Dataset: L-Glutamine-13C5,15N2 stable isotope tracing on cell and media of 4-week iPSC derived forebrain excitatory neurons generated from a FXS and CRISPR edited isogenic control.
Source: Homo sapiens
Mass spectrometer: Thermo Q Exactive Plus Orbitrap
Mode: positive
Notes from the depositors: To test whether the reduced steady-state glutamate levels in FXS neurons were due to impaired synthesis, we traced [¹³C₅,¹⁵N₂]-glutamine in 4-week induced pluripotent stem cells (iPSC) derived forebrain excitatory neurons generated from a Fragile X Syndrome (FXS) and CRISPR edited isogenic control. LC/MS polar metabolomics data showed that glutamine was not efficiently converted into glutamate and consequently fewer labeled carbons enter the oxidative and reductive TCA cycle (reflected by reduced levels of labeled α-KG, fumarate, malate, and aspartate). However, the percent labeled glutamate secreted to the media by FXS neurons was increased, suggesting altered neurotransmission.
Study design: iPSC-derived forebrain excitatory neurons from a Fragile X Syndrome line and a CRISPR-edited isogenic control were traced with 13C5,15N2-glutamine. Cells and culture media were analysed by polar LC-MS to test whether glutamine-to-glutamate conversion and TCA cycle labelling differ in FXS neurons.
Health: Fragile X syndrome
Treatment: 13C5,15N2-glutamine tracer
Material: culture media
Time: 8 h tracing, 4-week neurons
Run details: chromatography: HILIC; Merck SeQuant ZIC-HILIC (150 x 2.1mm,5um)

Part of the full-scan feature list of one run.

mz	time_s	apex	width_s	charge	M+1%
85.048	488	1.7e6	17	-	-
176.093	488	1.7e6	16	-	-
133.054	488	1.6e6	13	-	-
153.084	489	1.3e7	14	-	-
135.060	489	1.0e7	13	-	-
84.045	489	9.4e6	10	-	-
123.055	489	6.0e6	13	1	7
151.084	489	5.7e6	16	1	19
171.076	489	3.6e6	17	-	-
134.057	489	3.4e6	16	-	-
332.562	489	1.9e6	14	2	29
686.098	489	1.1e6	18	1	27
107.079	490	8.0e6	17	-	-
154.081	490	3.4e6	16	-	-
154.082	490	3.3e6	13	-	-
365.105	495	1.3e7	13	1	14
113.108	495	3.7e6	160	-	-
171.149	495	3.4e6	72	1	12
381.079	495	1.8e6	16	1	15
74.061	496	1.0e6	7	-	-
131.118	497	5.9e7	21	1	6
132.121	497	3.7e6	11	-	-
130.159	497	2.2e6	71	-	-
104.071	499	1.7e7	6	-	-
74.097	499	8.2e6	13	-	-
146.165	499	1.6e6	58	-	-
86.061	500	6.4e6	6	-	-
104.107	500	4.0e6	14	-	-
87.064	500	1.2e6	6	-	-
156.077	502	1.5e7	10	-	-
87.045	502	8.2e6	7	-	-
105.074	502	5.4e6	7	-	-
109.081	502	4.4e6	6	-	-
72.081	502	2.6e6	7	-	-
88.067	502	1.5e6	7	-	-
153.077	503	3.0e6	6	-	-
154.074	503	1.4e6	4	-	-
330.073	505	5.1e6	13	1	11
107.075	505	2.9e6	7	1	11
89.051	505	2.5e6	9	-	-
150.067	505	1.5e6	6	-	-
76.040	505	1.4e6	6	-	-
346.047	505	1.1e6	11	-	-
104.071	506	3.0e7	10	-	-
308.091	506	2.0e7	13	1	12
108.084	506	9.5e6	11	-	-
86.061	506	8.7e6	11	-	-
105.068	506	6.9e6	10	-	-
105.074	506	6.9e6	9	-	-
106.078	506	6.4e6	13	1	8
109.081	506	5.4e6	7	-	-
110.072	506	5.1e6	9	1	5
118.061	506	4.1e6	4	-	-
91.058	506	3.9e6	10	-	-
313.108	506	3.4e6	13	-	-
90.074	506	2.9e6	10	-	-
106.071	506	2.8e6	13	-	-
88.048	506	2.6e6	13	-	-
309.088	506	2.4e6	13	-	-
72.081	506	2.3e6	6	-	-
87.064	506	2.1e6	10	-	-
162.097	506	2.1e6	38	-	-
87.058	506	1.9e6	13	-	-
128.071	506	1.7e6	13	-	-
311.101	506	1.7e6	13	1	9
91.071	506	1.7e6	14	-	-
314.104	506	1.5e6	13	-	-
118.086	507	1.3e6	60	1	11
83.061	509	1.6e6	33	-	-
513.139	509	1.2e6	9	1	21
118.061	510	1.3e7	11	1	3
131.053	510	3.4e6	14	-	-
91.058	510	2.8e6	6	-	-
86.052	510	2.6e6	7	-	-
151.064	510	2.3e6	13	-	-
86.097	510	2.3e6	7	-	-
222.029	510	1.6e6	21	-	-
87.049	510	1.2e6	13	1	11
148.060	512	3.9e7	13	-	-
153.077	512	1.9e7	13	-	-
149.058	512	1.3e7	13	-	-
151.071	512	1.1e7	13	1	7
149.064	512	1.1e7	13	-	-
154.074	512	8.7e6	13	-	-
84.045	512	7.8e6	14	-	-
135.067	512	6.4e6	10	-	-
150.067	512	5.6e6	13	-	-
152.068	512	5.0e6	13	1	9
88.058	512	4.4e6	13	-	-
150.061	512	4.2e6	14	-	-
133.060	512	3.9e6	11	-	-
76.040	512	3.7e6	11	-	-
85.042	512	2.8e6	13	-	-
102.055	512	2.8e6	13	-	-
132.057	512	1.8e6	13	-	-
132.050	512	1.3e6	14	-	-
86.045	512	1.2e6	11	-	-
106.069	512	1.1e6	14	-	-
262.051	513	1.2e7	24	1	6
206.055	513	7.7e6	23	-	-
106.050	513	5.7e6	11	-	-
85.048	513	2.4e6	14	-	-
134.057	513	1.7e6	13	-	-
395.161	513	1.4e6	27	-	-
83.061	513	1.4e6	227	-	-
116.071	514	2.9e6	30	-	-
104.107	516	5.9e6	10	-	-
216.063	516	5.3e6	13	1	6
184.057	516	2.6e6	8	-	-
184.087	516	1.8e6	11	-	-
184.047	516	1.3e6	17	-	-
184.097	516	1.3e6	14	-	-
176.055	517	2.8e6	8	-	-
389.121	517	2.2e6	18	1	11
98.985	517	1.8e6	17	-	-
88.040	517	1.5e6	13	-	-
184.073	519	1.2e9	16	1	5
367.139	519	1.0e8	16	1	11
86.097	519	4.7e6	23	1	9
125.000	519	4.4e6	17	-	-
185.071	519	4.0e6	17	1	5
134.045	519	3.1e6	16	1	18
550.206	519	2.6e6	13	1	21
104.107	520	4.9e6	8	-	-
162.076	520	4.0e6	8	1	7
427.106	522	3.2e6	20	1	16
144.066	523	1.7e6	16	-	-
399.144	526	3.5e6	28	1	14
74.097	527	8.6e6	24	-	-
116.071	527	2.2e6	6	-	-
116.071	534	2.3e6	63	-	-
428.037	534	1.4e6	14	1	11
489.115	537	1.6e6	13	-	-
212.043	539	1.4e7	13	1	5
114.067	540	8.1e6	16	1	5
132.077	540	2.5e6	14	1	5
115.123	540	1.5e6	104	-	-
227.223	540	1.3e6	23	1	12
88.076	543	5.3e6	36	-	-
156.077	550	1.0e7	26	1	7
72.081	550	2.5e6	88	-	-
146.165	550	1.2e6	9	1	8
162.097	550	1.1e6	26	-	-
74.097	553	8.5e6	7	-	-
113.108	553	4.0e6	30	-	-
283.045	556	1.6e6	10	1	4
142.026	558	1.3e7	13	1	2
74.097	558	1.0e7	7	-	-
130.159	560	1.7e6	23	-	-
74.097	563	1.1e7	7	1	5
104.107	566	1.1e7	6	-	-
74.097	566	1.1e7	7	-	-
416.860	569	1.2e6	17	-	-
74.097	573	9.3e6	13	-	-
123.055	576	2.3e6	29	-	-
104.107	578	6.8e7	11	1	6
131.118	578	1.1e7	10	1	8
114.092	579	5.2e6	22	1	7
113.108	579	4.4e6	30	-	-
171.149	582	3.6e6	69	-	-
88.076	583	5.5e6	37	-	-
130.159	583	1.7e6	29	-	-
100.112	583	1.0e6	9	-	-
508.003	590	7.7e6	16	1	14
222.116	590	6.7e6	143	1	10
265.112	592	5.7e6	26	1	13
122.072	593	2.1e6	32	1	7
116.071	598	2.0e6	13	-	-
136.062	599	5.3e6	20	-	-
113.108	599	4.0e6	23	-	-
205.155	599	1.2e6	14	1	9
114.092	606	1.1e6	34	-	-
305.098	611	5.0e7	14	1	12
350.156	611	3.2e7	14	1	14
148.060	611	1.8e7	14	1	6
74.097	611	9.5e6	11	-	-
113.108	611	3.8e6	29	-	-
84.045	611	2.8e6	14	1	5
327.080	612	1.0e7	13	1	12
130.050	612	3.2e6	14	1	7
631.171	612	2.9e6	10	1	29
287.087	612	1.7e6	14	1	14
343.054	612	1.4e6	13	1	13
267.174	612	1.2e6	138	1	15
116.071	616	2.3e6	14	-	-
130.159	619	1.6e6	23	-	-
88.076	621	5.5e6	30	-	-
171.149	621	3.4e6	13	-	-
242.642	624	1.1e6	16	2	24
88.076	629	5.4e6	9	-	-
74.097	638	8.0e6	6	-	-
88.076	639	5.5e6	10	-	-
156.077	641	2.7e6	19	1	7
613.159	644	8.3e6	13	1	51
618.176	644	2.9e6	13	-	-
619.175	644	2.1e6	13	1	40
616.170	644	1.9e6	13	1	55
307.083	644	1.1e6	10	2	45
74.097	648	9.2e6	10	-	-
123.056	651	2.3e6	42	-	-
88.076	654	5.7e6	6	-	-
74.097	655	9.6e6	10	-	-
130.159	655	1.7e6	40	-	-
115.123	655	1.5e6	153	-	-
74.097	661	7.6e6	6	-	-
189.160	674	1.0e6	16	1	10
88.076	681	5.7e6	13	-	-
116.071	686	2.6e6	69	-	-
130.159	686	1.8e6	40	-	-
111.092	693	2.5e6	255	-	-
114.092	707	1.2e6	72	-	-
88.076	710	5.9e6	6	-	-
123.056	714	2.6e6	49	-	-
114.092	714	1.3e6	14	-	-
137.071	716	4.2e7	7	-	-
74.097	716	9.1e6	9	-	-
100.113	716	1.1e6	138	-	-
74.061	717	1.2e6	245	1	4
74.097	720	9.6e6	19	-	-
116.071	722	2.3e6	20	-	-
131.118	722	1.5e6	134	-	-
130.159	723	1.6e6	12	-	-
137.071	727	8.3e7	19	1	8
251.160	739	1.3e6	22	1	12
88.076	740	6.1e6	7	-	-
116.071	740	2.1e6	4	-	-
246.181	742	7.5e6	19	1	12
322.077	748	1.5e7	12	1	12
344.059	748	7.2e6	12	1	13
88.076	748	6.3e6	14	-	-
367.135	748	4.8e6	10	1	16
304.066	748	1.7e6	12	1	15
360.033	748	1.2e6	12	1	13
147.113	749	1.7e7	20	1	7
74.097	749	1.0e7	16	-	-
84.081	749	4.5e6	20	1	6
114.092	749	1.3e6	40	-	-
100.112	749	1.1e6	7	-	-
130.086	751	1.0e7	20	1	7
171.149	755	3.9e6	133	-	-
100.113	756	1.1e6	28	-	-
320.218	761	1.2e6	33	1	16
74.097	764	9.2e6	6	-	-
87.092	769	1.1e6	28	-	-
74.097	771	9.0e6	9	-	-
116.071	777	2.2e6	38	-	-
175.119	781	5.7e7	25	1	7
181.139	781	4.0e6	23	-	-
100.113	781	1.1e6	7	-	-
74.097	782	9.8e6	17	-	-
88.076	782	6.3e6	12	-	-
130.159	782	1.7e6	17	-	-
87.092	782	1.1e6	12	-	-
116.071	787	2.5e6	64	-	-
123.056	788	2.9e6	74	-	-
130.159	810	2.0e6	19	-	-
74.097	811	1.2e7	9	-	-
113.108	811	5.1e6	172	-	-
111.092	811	2.7e6	135	-	-
112.087	811	1.4e6	42	1	4
88.076	813	6.7e6	17	-	-
74.097	814	1.2e7	7	-	-
114.092	816	1.5e6	29	-	-
130.159	819	1.9e6	19	-	-
123.056	823	3.0e6	52	-	-
72.081	824	4.6e6	10	-	-
74.097	832	1.0e7	16	-	-
88.076	832	6.5e6	12	-	-
130.159	833	1.8e6	7	-	-
114.092	833	1.4e6	6	-	-
74.097	839	1.0e7	6	-	-
72.081	840	5.1e6	22	-	-
130.159	840	1.8e6	27	-	-
114.092	840	1.5e6	9	-	-
74.097	846	1.2e7	12	-	-
123.041	846	1.4e6	363	-	-
123.056	849	3.0e6	12	-	-
74.097	850	1.0e7	7	-	-
88.076	853	6.4e6	13	-	-
88.076	860	6.7e6	4	-	-
123.056	860	3.1e6	17	-	-
74.097	862	1.1e7	13	-	-
171.149	862	4.3e6	103	-	-
100.113	862	1.4e6	104	-	-
130.159	874	1.8e6	13	-	-
74.097	879	1.1e7	9	-	-
88.076	879	7.0e6	13	-	-
72.081	884	6.3e6	51	-	-
130.159	884	1.9e6	7	-	-
87.092	884	1.3e6	117	-	-
88.076	890	7.0e6	9	-	-
130.159	890	1.9e6	7	-	-
74.097	891	1.1e7	6	-	-
116.071	892	2.7e6	72	-	-
72.082	895	6.1e6	7	-	-
74.097	903	1.2e7	9	-	-
171.149	903	4.3e6	33	-	-
130.159	903	1.9e6	17	-	-
100.113	903	1.4e6	22	-	-
88.076	904	7.2e6	35	-	-
74.097	908	1.2e7	10	-	-
114.092	910	1.7e6	81	-	-
74.097	911	1.4e7	6	-	-
158.165	911	8.6e6	20	-	-
276.196	914	1.3e6	459	-	-
116.071	923	2.2e6	10	-	-
87.092	923	1.3e6	17	-	-
171.149	926	4.3e6	14	-	-
74.097	927	1.2e7	6	-	-
111.092	929	2.4e6	17	-	-
100.113	932	1.4e6	22	-	-
84.081	932	1.4e6	54	1	6
74.097	933	1.4e7	12	-	-
158.165	933	1.2e7	38	1	9
72.081	933	7.4e6	46	-	-
74.097	940	1.4e7	26	1	5
88.076	940	7.7e6	33	-	-
123.056	940	3.6e6	32	-	-
130.159	940	2.1e6	10	-	-
100.113	940	1.4e6	15	-	-
111.092	942	2.7e6	52	-	-
116.071	942	2.5e6	20	-	-
115.123	942	2.1e6	243	-	-
87.092	942	1.4e6	16	-	-
72.081	946	8.0e6	19	-	-
128.954	950	2.0e6	19	-	-
116.071	955	2.3e6	12	-	-
88.076	956	7.0e6	6	-	-
72.081	959	8.5e6	16	-	-
123.056	959	3.4e6	10	-	-
158.165	963	6.7e6	20	-	-
114.092	963	1.6e6	14	-	-
74.061	963	1.2e6	204	-	-
88.076	965	7.6e6	23	-	-
74.097	968	1.4e7	14	-	-
116.071	969	2.4e6	25	-	-
